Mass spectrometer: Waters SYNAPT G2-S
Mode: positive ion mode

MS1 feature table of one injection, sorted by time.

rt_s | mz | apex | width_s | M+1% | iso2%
323 | 762.276 | 9.6e2 | 53 | - | -
323 | 197.132 | 4.6e2 | 51 | - | -
325 | 859.772 | 4.8e2 | 28 | - | -
325 | 860.789 | 3.4e2 | 53 | - | -
327 | 980.357 | 2.0e3 | 86 | - | -
327 | 429.111 | 8.9e2 | 75 | - | -
327 | 874.332 | 3.6e2 | 18 | - | -
327 | 984.343 | 3.6e2 | 9 | - | -
329 | 832.750 | 7.5e2 | 90 | - | -
329 | 763.271 | 4.0e2 | 43 | - | -
332 | 111.089 | 1.1e3 | 13 | - | -
332 | 1058.372 | 5.0e2 | 28 | - | -
332 | 153.113 | 4.3e2 | 13 | - | -
332 | 169.098 | 3.8e2 | 45 | - | -
336 | 803.709 | 7.0e2 | 36 | - | -
336 | 1128.424 | 3.8e2 | 13 | - | -
338 | 984.353 | 6.4e2 | 101 | 52 | -
338 | 612.215 | 6.0e2 | 24 | - | -
338 | 402.432 | 3.8e2 | 26 | - | -
338 | 1131.394 | 3.7e2 | 26 | - | -
340 | 200.148 | 3.9e2 | 28 | - | -
342 | 241.278 | 8.0e2 | 26 | - | -
342 | 846.767 | 7.4e2 | 62 | 51 | -
342 | 859.778 | 5.2e2 | 41 | - | -
342 | 306.318 | 4.8e2 | 21 | - | -
342 | 284.245 | 3.5e2 | 13 | - | -
342 | 1059.374 | 3.4e2 | 19 | - | -
345 | 760.276 | 3.3e3 | 315 | - | -
347 | 100.109 | 1.3e3 | 64 | - | -
347 | 409.304 | 3.6e2 | 21 | - | -
347 | 284.304 | 3.4e2 | 51 | - | -
349 | 182.192 | 4.5e4 | 225 | 13 | 2
349 | 1058.382 | 6.6e2 | 24 | - | -
349 | 192.161 | 4.3e2 | 24 | - | -
349 | 1133.404 | 3.3e2 | 15 | - | -
351 | 1056.387 | 1.1e3 | 9 | - | -
351 | 910.326 | 7.1e2 | 10 | 48 | -
351 | 1054.392 | 6.2e2 | 15 | - | -
351 | 368.443 | 3.8e2 | 9 | - | -
353 | 818.739 | 4.8e2 | 39 | - | -
353 | 874.804 | 4.0e2 | 15 | - | -
353 | 120.980 | 3.9e2 | 41 | - | -
355 | 357.083 | 4.4e2 | 13 | - | -
358 | 789.693 | 6.9e2 | 41 | - | -
358 | 732.183 | 4.6e2 | 30 | - | -
360 | 804.712 | 4.7e2 | 35 | - | -
360 | 288.260 | 4.5e2 | 8 | - | -
362 | 982.355 | 2.0e3 | 118 | - | -
362 | 846.771 | 6.1e2 | 24 | - | -
362 | 1054.367 | 4.7e2 | 15 | - | -
364 | 817.730 | 1.1e3 | 39 | - | -
364 | 538.196 | 6.2e2 | 43 | - | -
364 | 873.794 | 5.7e2 | 20 | - | -
364 | 341.030 | 5.3e2 | 13 | - | -
364 | 144.926 | 4.0e2 | 43 | - | -
364 | 857.760 | 3.9e2 | 30 | - | -
364 | 371.245 | 3.8e2 | 26 | - | -
364 | 124.085 | 3.7e2 | 28 | - | -
366 | 164.128 | 9.3e2 | 112 | - | -
366 | 194.120 | 7.7e2 | 13 | - | -
366 | 613.222 | 5.1e2 | 51 | - | -
366 | 202.183 | 4.0e2 | 21 | - | -
366 | 283.183 | 3.6e2 | 28 | - | -
368 | 83.081 | 6.3e2 | 41 | - | -
368 | 688.247 | 5.6e2 | 24 | 27 | -
368 | 1057.371 | 5.1e2 | 26 | - | -
368 | 332.319 | 3.8e2 | 18 | - | -
371 | 981.346 | 1.3e3 | 18 | - | -
371 | 537.195 | 5.3e2 | 15 | - | -
371 | 409.299 | 4.6e2 | 21 | - | -
371 | 846.752 | 3.5e2 | 22 | - | -
373 | 230.255 | 8.1e2 | 15 | - | -
373 | 429.261 | 6.2e2 | 68 | - | -
373 | 332.369 | 4.4e2 | 24 | - | -
375 | 803.707 | 7.7e2 | 26 | - | -
375 | 362.321 | 3.7e2 | 39 | - | -
377 | 1054.401 | 4.8e2 | 15 | - | -
379 | 1129.410 | 9.7e2 | 195 | - | -
379 | 191.145 | 6.2e2 | 11 | - | -
379 | 844.756 | 3.9e2 | 26 | - | -
382 | 982.365 | 1.3e3 | 17 | - | -
382 | 687.251 | 1.1e3 | 116 | - | -
382 | 817.739 | 6.8e2 | 37 | - | -
382 | 860.785 | 4.5e2 | 34 | - | -
382 | 859.792 | 4.1e2 | 15 | - | -
382 | 388.413 | 3.5e2 | 86 | - | -
382 | 985.356 | 3.4e2 | 56 | - | -
384 | 835.313 | 6.7e2 | 24 | - | -
384 | 178.874 | 4.5e2 | 28 | - | -
386 | 803.717 | 6.3e2 | 26 | - | -
386 | 503.137 | 4.7e2 | 11 | - | -
386 | 139.913 | 4.1e2 | 64 | - | -
386 | 763.269 | 3.7e2 | 45 | - | -
386 | 415.057 | 3.4e2 | 51 | - | -
388 | 212.243 | 4.4e2 | 23 | - | -
388 | 1130.428 | 3.9e2 | 15 | - | -
388 | 177.129 | 3.8e2 | 13 | - | -
390 | 242.290 | 1.3e3 | 55 | - | -
390 | 818.732 | 8.5e2 | 22 | 31 | -
390 | 268.309 | 6.6e2 | 32 | - | -
